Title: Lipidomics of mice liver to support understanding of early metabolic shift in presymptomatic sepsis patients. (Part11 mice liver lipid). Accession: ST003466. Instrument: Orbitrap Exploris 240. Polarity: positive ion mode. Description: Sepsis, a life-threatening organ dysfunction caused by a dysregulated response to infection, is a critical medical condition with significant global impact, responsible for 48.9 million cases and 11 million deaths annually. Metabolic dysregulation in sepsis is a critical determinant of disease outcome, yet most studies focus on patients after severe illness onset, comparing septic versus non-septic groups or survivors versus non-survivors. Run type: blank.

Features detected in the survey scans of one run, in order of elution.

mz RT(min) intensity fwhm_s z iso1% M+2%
474.833 0.68 6.8e4 7 - - -
348.202 0.69 2.2e5 3 - - -
250.178 0.69 1.8e5 3 - - -
412.291 0.69 8.1e4 4 - - -
581.380 0.69 7.6e4 4 - - -
211.169 0.69 6.6e4 3 - - -
500.379 0.70 2.2e5 3 - - -
304.175 0.70 2.2e5 3 - - -
399.252 0.70 1.9e5 3 - - -
445.970 0.70 1.4e5 4 - - -
287.149 0.70 1.2e5 3 - - -
326.163 0.70 1.1e5 3 - - -
332.207 0.70 9.7e4 3 - - -
517.356 0.70 5.4e4 4 - - -
540.860 0.71 7.8e4 3 - - -
299.062 0.72 1.7e5 7 - - -
225.132 0.73 2.3e5 7 - - -
235.133 0.73 2.2e5 4 - - -
628.386 0.74 3.0e5 4 - - -
528.410 0.74 2.8e5 5 - - -
600.468 0.75 2.3e5 5 - - -
980.596 0.75 1.5e5 5 - - -
331.248 0.75 1.5e5 5 - - -
300.916 0.75 1.5e5 6 - - -
219.712 0.76 2.8e5 13 - - -
441.209 0.76 2.1e5 4 - - -
274.274 0.80 1.9e5 101 - - -
306.872 0.80 9.0e4 81 - - -
343.133 0.80 7.2e4 3 - - -
910.563 0.81 8.2e4 3 1 51 -
356.849 0.81 6.0e4 80 - - -
429.228 0.81 5.4e4 2 - - -
455.786 0.82 1.1e5 3 2 43 -
317.130 0.82 9.2e4 2 - - -
542.821 0.82 5.9e4 43 - - -
288.290 0.83 1.9e5 7 - - -
412.863 0.83 1.5e5 81 - - -
329.154 0.85 7.8e4 3 - - -
209.096 0.85 7.0e4 3 - - -
253.180 0.85 6.3e4 3 - - -
203.143 0.85 6.2e4 3 - - -
397.201 0.87 1.1e5 3 - - -
470.290 0.88 2.9e5 3 1 30 -
225.043 0.88 2.3e5 3 - - -
224.062 0.88 2.0e5 3 - - -
567.364 0.88 1.7e5 3 - - -
353.049 0.88 1.7e5 3 1 23 -
225.061 0.88 1.4e5 3 - - -
414.228 0.88 1.1e5 3 1 27 -
298.082 0.88 1.1e5 3 - - -
281.051 0.88 1.1e5 3 - - -
427.265 0.88 9.3e4 5 3 57 -
315.093 0.88 7.2e4 3 - - -
299.078 0.88 6.4e4 3 - - -
248.059 0.88 5.9e4 3 - - -
506.267 0.89 2.7e5 3 1 31 28
433.178 0.89 2.3e5 3 - - -
478.236 0.89 8.7e4 3 - - -
251.128 0.89 7.7e4 4 - - -
435.174 0.89 6.5e4 3 - - -
458.290 0.89 6.3e4 3 - - -
450.204 0.89 5.5e4 3 - - -
430.259 0.90 1.1e5 3 - - -
478.322 0.92 6.2e4 3 - - -
866.557 0.92 6.2e4 6 2 107 -
578.040 0.93 1.0e5 6 3 121 -
381.254 0.93 8.2e4 3 - - -
597.375 0.94 7.3e4 3 2 52 -
302.305 0.97 1.3e5 3 - - -
344.876 0.97 9.6e4 81 - - -
850.543 1.00 1.9e5 6 1 56 15
425.775 1.00 1.1e5 5 2 46 -
397.078 1.03 6.3e4 3 - - -
301.141 1.03 5.8e4 5 - - -
781.982 1.04 1.8e5 5 2 91 -
355.203 1.04 8.5e4 3 - - -
355.284 1.05 2.8e5 4 1 26 -
484.385 1.05 2.2e5 5 1 31 -
521.657 1.05 9.1e4 5 3 107 -
440.358 1.06 2.7e5 5 1 22 -
281.051 1.07 2.7e5 3 - - -
299.078 1.07 2.4e5 3 - - -
225.043 1.07 2.2e5 4 - - -
224.063 1.07 2.0e5 3 - - -
300.061 1.07 1.8e5 3 - - -
225.060 1.07 1.6e5 3 - - -
355.070 1.07 1.5e5 6 1 24 19
448.185 1.07 8.9e4 3 - - -
301.058 1.07 8.1e4 3 - - -
248.059 1.07 6.6e4 3 - - -
396.332 1.08 2.7e5 4 1 28 -
379.306 1.08 1.0e5 3 - - -
226.891 1.08 8.2e4 81 - - -
233.190 1.09 2.0e5 3 - - -
620.359 1.09 6.3e4 3 - - -
476.338 1.09 5.4e4 4 - - -
335.279 1.10 2.7e5 3 1 19 -
352.306 1.10 1.2e5 4 - - -
316.321 1.10 7.7e4 3 - - -
722.505 1.10 6.1e4 3 - - -
291.253 1.13 2.0e5 3 1 15 -
384.347 1.13 8.5e4 3 - - -
678.479 1.13 7.9e4 3 - - -
634.453 1.15 9.0e4 4 1 41 -
482.324 1.15 6.1e4 4 1 27 -
395.277 1.16 1.3e5 5 1 26 -
418.353 1.17 2.1e5 5 1 19 -
590.427 1.17 1.1e5 4 1 38 -
373.295 1.17 7.3e4 6 1 25 -
446.384 1.17 5.7e4 6 - - -
546.401 1.19 1.4e5 4 1 31 -
502.374 1.22 1.5e5 4 1 29 -
458.348 1.24 2.1e5 3 1 26 -
415.073 1.24 5.6e4 3 - - -
616.050 1.26 6.8e4 5 3 117 -
732.547 1.26 6.1e4 5 1 31 -
414.322 1.27 2.7e5 4 1 26 -
397.295 1.27 1.1e5 4 - - -
923.570 1.27 5.9e4 5 2 112 -
470.387 1.27 5.7e4 3 - - -
284.331 1.28 2.3e5 4 1 22 -
227.128 1.30 1.8e5 3 - - -
426.358 1.30 1.4e5 3 1 28 -
398.326 1.30 1.2e5 4 1 26 -
688.522 1.30 6.8e4 6 1 39 -
652.415 1.30 5.4e4 6 - - -
353.268 1.31 6.1e4 4 - - -
644.495 1.32 9.3e4 5 1 35 -
298.347 1.32 5.5e4 4 - - -
331.224 1.33 7.8e4 4 - - -
326.269 1.33 7.2e4 4 - - -
429.089 1.34 1.8e5 3 1 35 23
494.173 1.34 6.8e4 3 - - -
251.047 1.37 7.7e4 5 - - -
557.445 1.37 5.5e4 7 - - -
270.316 1.40 3.0e5 4 - - -
402.358 1.40 1.0e5 4 - - -
512.416 1.41 2.3e5 5 1 36 -
551.381 1.41 1.3e5 4 1 33 -
613.351 1.41 1.1e5 3 - - -
362.886 1.41 9.8e4 78 - - -
503.085 1.42 3.0e5 3 1 33 -
487.110 1.42 3.0e5 3 1 32 -
299.078 1.42 2.8e5 3 1 15 -
281.051 1.42 2.7e5 3 1 24 -
225.043 1.42 2.5e5 3 - - -
224.063 1.42 2.3e5 3 - - -
225.061 1.42 2.1e5 3 - - -
300.061 1.42 2.0e5 3 - - -
222.112 1.42 1.8e5 583 - - -
494.173 1.42 1.4e5 3 1 50 -
301.058 1.42 1.1e5 3 - - -
499.314 1.42 1.0e5 6 1 35 -
248.059 1.42 8.5e4 3 - - -
552.196 1.42 8.4e4 3 - - -
612.375 1.42 6.7e4 4 - - -
789.482 1.42 6.6e4 3 - - -
207.033 1.42 6.3e4 2 - - -
375.095 1.42 5.4e4 3 - - -
468.390 1.43 3.0e5 5 1 29 -
604.790 1.43 6.2e4 5 - - -
805.493 1.43 5.5e4 64 - - -
617.385 1.43 5.5e4 6 - - -
384.311 1.44 6.7e4 5 - - -
521.829 1.44 6.2e4 5 - - -
670.242 1.44 6.2e4 82 - - -
636.424 1.45 1.9e5 6 1 42 -
424.363 1.46 2.3e5 5 1 21 -
387.205 1.51 2.1e5 3 1 22 -
363.311 1.51 1.7e5 4 1 16 -
380.337 1.51 1.2e5 4 1 21 -
686.575 1.51 9.3e4 3 - - -
325.235 1.51 8.7e4 3 - - -
455.194 1.51 5.5e4 3 - - -
237.127 1.52 5.6e4 3 - - -
281.051 1.53 1.5e5 3 - - -
298.082 1.53 1.2e5 3 - - -
299.078 1.53 7.1e4 4 - - -
412.379 1.55 2.5e5 4 1 29 -
319.284 1.55 1.6e5 4 1 19 -
336.311 1.55 5.4e4 5 - - -
637.306 1.56 2.5e5 3 1 35 -
696.379 1.56 8.7e4 3 1 46 -
220.183 1.64 1.2e5 6 - - -
219.174 1.65 2.9e5 10 1 10 -
354.337 1.69 6.8e4 4 - - -
475.198 1.79 7.8e4 3 - - -
312.362 1.80 6.3e4 5 - - -
300.290 1.83 8.7e4 3 - - -
672.526 1.85 5.8e4 6 1 36 -
628.500 1.89 6.7e4 13 1 42 -
369.384 1.90 1.3e5 4 1 25 -
427.303 1.92 2.2e5 4 1 25 -
387.311 1.92 1.5e5 4 1 24 -
450.379 1.92 7.6e4 3 - - -
422.348 1.92 6.2e4 3 - - -
314.342 1.94 6.1e4 3 - - -
220.935 1.97 1.1e5 82 - - -
385.379 1.97 6.4e4 5 - - -
430.389 1.98 1.0e5 5 - - -
297.082 1.99 2.0e5 6 1 20 -
224.063 1.99 8.4e4 4 - - -
334.915 1.99 7.9e4 11 - - -
483.409 1.99 6.0e4 29 - - -
485.388 1.99 5.7e4 7 - - -
366.866 1.99 5.6e4 20 - - -
548.838 1.99 5.4e4 22 - - -
639.898 1.99 5.4e4 8 - - -
535.837 1.99 5.4e4 4 3 133 -
445.120 2.01 2.0e5 5 1 37 32
288.922 2.01 1.9e5 84 - - -
568.192 2.01 1.5e5 3 1 57 35
225.043 2.01 1.2e5 5 - - -
315.093 2.01 1.1e5 4 - - -
375.095 2.01 1.1e5 4 - - -
300.916 2.01 8.3e4 6 - - -
876.532 2.01 6.8e4 8 - - -
274.975 2.01 6.6e4 5 - - -
241.204 2.01 6.5e4 15 - - -
604.791 2.01 6.3e4 5 - - -
839.624 2.01 5.7e4 5 - - -
374.860 2.01 5.6e4 5 - - -
424.837 2.01 5.5e4 4 - - -
430.873 2.01 5.4e4 5 - - -
299.062 2.02 1.1e5 5 - - -
286.926 2.02 7.8e4 80 - - -
225.061 2.02 7.6e4 4 - - -
440.410 2.02 7.5e4 7 - - -
340.863 2.02 6.8e4 81 - - -
281.052 2.02 6.5e4 5 - - -
601.374 2.02 5.5e4 8 - - -
565.855 2.03 6.2e4 7 - - -
415.237 2.05 1.8e5 4 1 27 -
270.316 2.06 9.7e4 5 - - -
422.399 2.08 6.8e4 3 - - -
727.600 2.14 1.4e5 5 - - -
700.590 2.14 1.1e5 5 - - -
520.333 2.14 9.1e4 31 - - -
469.236 2.14 8.1e4 6 - - -
585.150 2.14 6.6e4 5 - - -
394.317 2.14 6.2e4 7 - - -
567.176 2.15 3.1e5 7 1 33 -
819.458 2.15 2.6e5 5 1 58 -
331.248 2.15 2.0e5 5 - - -
467.199 2.15 1.9e5 7 - - -
551.214 2.15 1.7e5 7 - - -
515.162 2.15 1.5e5 5 - - -
697.134 2.15 1.1e5 7 - - -
270.279 2.15 9.2e4 4 - - -
1020.699 2.15 8.5e4 5 - - -
710.395 2.15 8.5e4 7 - - -
761.467 2.15 8.4e4 8 - - -
709.541 2.15 8.3e4 4 - - -
1360.073 2.15 7.4e4 5 1 94 -
485.201 2.15 7.0e4 6 - - -
474.199 2.15 6.4e4 6 - - -
732.618 2.15 5.7e4 5 - - -
351.256 2.15 5.5e4 7 - - -
437.219 2.16 3.0e5 5 - - -
712.589 2.16 3.0e5 5 - - -
545.195 2.16 2.8e5 5 1 23 -
762.504 2.16 2.7e5 4 1 51 -
815.477 2.16 2.7e5 5 1 49 -
669.548 2.16 2.6e5 4 1 37 -
651.537 2.16 2.3e5 4 1 31 -
729.487 2.16 2.2e5 3 1 52 -
348.311 2.16 2.1e5 3 - - -
801.433 2.16 1.9e5 3 - - -
704.585 2.16 1.6e5 4 1 58 -
749.504 2.16 1.6e5 3 - - -
783.459 2.16 1.6e5 4 - - -
798.426 2.16 1.6e5 4 1 57 -
408.368 2.16 1.4e5 5 - - -
899.432 2.16 1.3e5 4 - - -
342.336 2.16 1.3e5 3 - - -
914.423 2.16 1.2e5 3 - - -
654.332 2.16 1.2e5 5 1 53 -
425.222 2.16 1.2e5 5 - - -
433.210 2.16 1.2e5 3 - - -
432.280 2.16 1.2e5 17 - - -
736.454 2.16 1.0e5 3 - - -
391.342 2.16 1.0e5 5 - - -
1006.720 2.16 1.0e5 6 1 71 -
767.487 2.16 9.8e4 3 - - -
445.238 2.16 9.4e4 5 - - -
897.443 2.16 8.4e4 4 - - -
239.237 2.16 8.2e4 3 - - -
583.149 2.16 8.1e4 5 - - -
518.369 2.16 7.9e4 5 - - -
419.230 2.16 7.9e4 5 - - -
421.241 2.16 7.5e4 5 - - -
500.214 2.16 7.5e4 6 - - -
309.228 2.16 7.3e4 11 - - -
275.112 2.16 7.3e4 4 - - -
467.219 2.16 7.2e4 5 - - -
748.994 2.16 6.7e4 4 - - -
699.509 2.16 6.6e4 3 - - -
391.284 2.16 6.5e4 8 - - -
427.267 2.16 6.3e4 7 - - -
587.146 2.16 5.9e4 5 - - -
227.451 2.16 5.8e4 5 - - -
475.295 2.16 5.8e4 4 - - -
791.453 2.17 3.0e5 5 1 64 28
712.515 2.17 3.0e5 3 - - -
813.500 2.17 2.3e5 3 1 46 -
203.086 2.17 1.6e5 9 - - -
829.467 2.17 1.5e5 4 - - -
1029.793 2.17 1.5e5 5 1 51 -
432.227 2.17 1.4e5 5 - - -
781.498 2.17 1.2e5 3 - - -
913.419 2.17 1.2e5 4 - - -
523.156 2.17 1.2e5 4 - - -
1034.677 2.17 9.0e4 6 - - -
456.263 2.17 8.7e4 5 - - -
1211.706 2.17 8.5e4 3 - - -
405.208 2.17 8.0e4 6 - - -
820.410 2.17 7.9e4 4 - - -
805.473 2.17 7.8e4 4 - - -
776.477 2.17 7.1e4 6 - - -
892.461 2.17 6.6e4 3 - - -
937.572 2.17 6.0e4 10 - - -
703.214 2.17 5.8e4 13 - - -
573.359 2.17 5.7e4 19 - - -
236.168 2.18 2.6e5 5 - - -
865.444 2.18 1.7e5 4 1 58 56
613.181 2.18 1.0e5 5 - - -
803.476 2.18 9.7e4 4 - - -
503.211 2.18 9.4e4 5 - - -
517.162 2.18 9.2e4 6 - - -
921.412 2.18 6.5e4 5 - - -
452.183 2.18 6.1e4 5 - - -
226.180 2.18 6.1e4 12 - - -
305.303 2.18 6.0e4 5 - - -
510.400 2.18 5.7e4 19 - - -
727.630 2.19 1.7e5 3 - - -
505.206 2.19 1.5e5 7 - - -
629.147 2.19 1.4e5 7 - - -
475.192 2.19 1.1e5 7 - - -
635.164 2.19 9.2e4 7 - - -
557.147 2.19 8.9e4 6 - - -
491.217 2.19 8.7e4 7 - - -
438.222 2.19 6.3e4 5 - - -
473.195 2.21 2.4e5 7 - - -
314.342 2.21 8.5e4 7 - - -
408.309 2.22 8.7e4 3 - - -
445.400 2.22 6.5e4 3 - - -
535.188 2.22 5.9e4 4 - - -
431.384 2.23 2.2e5 4 1 29 -
228.196 2.23 1.7e5 5 - - -
355.070 2.23 1.4e5 4 1 28 -
459.416 2.23 1.2e5 3 - - -
499.816 2.24 6.5e4 7 - - -
476.217 2.24 5.6e4 3 - - -
484.417 2.25 1.4e5 3 - - -
300.915 2.25 7.0e4 6 - - -
278.893 2.25 5.8e4 37 - - -
255.944 2.26 1.3e5 55 - - -
724.042 2.26 6.2e4 5 - - -
477.301 2.26 5.5e4 7 - - -
282.905 2.29 3.2e5 55 - - -
431.384 2.42 1.4e5 4 1 31 -
459.416 2.42 1.1e5 4 1 27 -
228.196 2.43 1.1e5 5 - - -
412.863 2.45 1.1e5 53 - - -
484.436 2.47 7.0e4 4 - - -
547.403 2.59 3.1e5 4 1 32 -
474.313 2.59 2.0e5 4 1 27 -
519.371 2.59 1.5e5 4 1 29 -
447.100 2.59 1.4e5 5 1 41 21
464.127 2.59 7.8e4 5 - - -
469.081 2.60 1.7e5 4 1 39 25
429.089 2.60 8.9e4 4 1 46 -
340.394 2.62 5.5e4 5 - - -
454.426 2.73 8.1e4 4 1 28 -
450.379 2.79 5.9e4 5 - - -
455.334 2.80 1.4e5 5 1 34 -
415.342 2.80 1.1e5 4 1 32 -
478.410 2.80 5.4e4 6 - - -
284.295 2.89 7.6e4 5 - - -
362.886 2.89 6.9e4 35 - - -
350.892 2.90 2.3e5 55 - - -
543.340 2.90 1.5e5 7 - - -
300.915 2.90 9.8e4 5 - - -
286.926 2.90 7.2e4 53 - - -
609.881 2.90 7.1e4 3 - - -
366.866 2.90 6.8e4 26 - - -
748.541 2.90 6.6e4 7 - - -
608.386 2.90 5.9e4 8 - - -
633.150 2.91 2.6e5 4 1 46 30
672.240 2.91 2.1e5 4 - - -
652.123 2.91 1.3e5 3 1 36 -
326.378 2.91 1.2e5 5 - - -
644.208 2.91 8.3e4 3 - - -
535.335 2.91 7.4e4 6 - - -
557.348 2.91 6.9e4 5 - - -
227.450 2.91 6.1e4 5 - - -
604.790 2.91 6.1e4 7 - - -
428.836 2.91 5.9e4 5 - - -
700.233 2.91 5.6e4 3 - - -
759.223 2.91 5.5e4 9 - - -
